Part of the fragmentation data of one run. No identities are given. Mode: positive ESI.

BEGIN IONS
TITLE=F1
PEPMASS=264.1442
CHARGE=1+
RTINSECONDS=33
178.9710 16
222.9610 100
240.9713 22
END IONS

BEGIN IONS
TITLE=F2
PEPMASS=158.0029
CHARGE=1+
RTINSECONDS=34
78.9976 12
97.0080 46
106.9922 51
120.0237 6
125.0026 100
130.0079 10
148.0184 13
END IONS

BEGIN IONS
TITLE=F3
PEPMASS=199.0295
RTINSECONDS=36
90.9772 35
97.0081 19
106.9924 38
125.0027 100
130.0081 6
148.0184 12
158.0029 57
176.0135 33
END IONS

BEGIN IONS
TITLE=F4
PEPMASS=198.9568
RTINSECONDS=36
78.9978 4
90.9772 65
97.0082 20
106.9923 39
125.0027 100
130.0081 6
148.0183 10
158.0030 59
176.0135 37
198.9576 6
END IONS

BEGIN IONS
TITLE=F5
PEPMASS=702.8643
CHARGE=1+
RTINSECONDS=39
90.9772 29
158.9642 39
226.9515 100
294.9394 5
362.9265 22
430.9137 6
END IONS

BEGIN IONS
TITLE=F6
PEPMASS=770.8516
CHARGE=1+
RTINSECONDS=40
90.9772 38
158.9641 49
226.9515 100
294.9395 5
362.9265 22
430.9145 12
END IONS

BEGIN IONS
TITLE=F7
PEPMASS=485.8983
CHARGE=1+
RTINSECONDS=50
414.8395 82
432.8503 100
455.8668 12
END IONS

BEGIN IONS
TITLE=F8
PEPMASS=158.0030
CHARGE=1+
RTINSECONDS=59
78.9977 8
97.0081 47
106.9924 47
120.0239 6
125.0028 100
130.0082 9
148.0186 13
END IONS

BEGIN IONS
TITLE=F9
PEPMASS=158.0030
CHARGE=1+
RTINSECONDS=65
78.9977 10
97.0081 50
106.9924 47
120.0239 7
125.0028 100
130.0081 9
148.0185 13
END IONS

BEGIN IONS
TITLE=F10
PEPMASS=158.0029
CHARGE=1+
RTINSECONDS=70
78.9976 9
97.0081 46
106.9923 44
120.0239 7
125.0027 100
130.0080 9
148.0184 14
END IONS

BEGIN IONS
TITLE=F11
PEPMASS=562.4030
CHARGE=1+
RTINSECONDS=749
251.0467 28
307.1093 44
363.1722 100
419.2338 44
475.2975 33
END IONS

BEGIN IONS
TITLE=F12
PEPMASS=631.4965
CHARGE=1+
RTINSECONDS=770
306.1256 10
362.1883 22
418.2504 45
474.3130 100
530.3757 62
586.4377 65
END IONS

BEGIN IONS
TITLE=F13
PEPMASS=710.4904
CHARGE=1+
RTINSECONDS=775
367.1109 8
383.1421 5
423.1723 15
439.2029 5
479.2346 31
497.2444 12
535.2980 37
553.3075 10
591.3596 67
609.3698 10
647.4227 100
665.4337 5
END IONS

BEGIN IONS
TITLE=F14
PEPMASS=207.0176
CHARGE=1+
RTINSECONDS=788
115.9644 100
116.9723 4
133.9748 40
148.0872 7
156.9908 20
165.1134 16
165.9916 8
184.0013 14
190.0976 6
207.0187 4
END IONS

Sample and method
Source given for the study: environmental samples
Acquired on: Q Exactive
Preparation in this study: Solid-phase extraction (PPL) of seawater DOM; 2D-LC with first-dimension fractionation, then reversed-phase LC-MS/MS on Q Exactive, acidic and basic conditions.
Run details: method: acidic mobile phase; material: seawater dissolved organic matter; setting: surface seawater, pier
Dataset: 2D-DOM I
Accession: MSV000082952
